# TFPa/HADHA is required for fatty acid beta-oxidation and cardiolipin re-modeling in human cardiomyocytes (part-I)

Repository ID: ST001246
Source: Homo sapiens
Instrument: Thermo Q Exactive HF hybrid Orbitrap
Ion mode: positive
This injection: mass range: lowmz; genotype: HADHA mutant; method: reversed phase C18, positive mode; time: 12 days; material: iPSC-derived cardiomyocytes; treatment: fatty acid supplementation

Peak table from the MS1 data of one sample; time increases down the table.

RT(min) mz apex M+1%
4.80 887.5638 4.3e7 51
4.80 603.5337 6.8e6 53
4.81 880.5915 5.3e6 52
4.83 707.5966 4.7e6 -
4.85 782.5692 1.8e9 49
4.85 705.5902 4.3e7 43
4.85 195.6386 1.8e7 -
4.85 195.6444 1.2e7 13
4.85 195.8893 8.9e6 -
4.85 195.8951 5.7e6 -
4.85 764.5230 5.4e6 51
4.86 184.0732 4.2e6 -
4.87 762.5274 1.4e7 43
4.87 748.5270 9.1e6 -
4.87 722.5114 9.1e6 67
4.88 141.0003 4.2e6 -
4.88 812.5428 3.9e7 47
4.88 577.5184 1.0e7 -
4.88 766.5592 8.6e6 45
4.89 130.1589 1.4e7 -
4.89 749.5320 6.4e6 26
4.90 788.5429 1.3e7 -
4.90 700.5722 5.9e6 39
4.91 808.5845 6.2e8 52
4.91 202.1424 6.1e6 14
4.91 790.5385 6.0e6 52
4.91 202.1484 4.2e6 15
4.91 578.5227 3.8e6 -
4.92 761.5777 3.2e7 16
4.92 838.5585 1.3e7 52
4.93 189.8949 4.2e6 -
4.94 758.5692 1.4e9 46
4.94 189.6388 1.4e7 12
4.94 189.6442 9.6e6 -
4.94 717.5902 9.6e6 44
4.94 189.8894 6.3e6 -
4.95 780.5507 5.1e6 63
4.96 789.5464 7.5e6 -
4.97 149.0233 1.0e7 -
4.98 690.5431 4.0e6 40
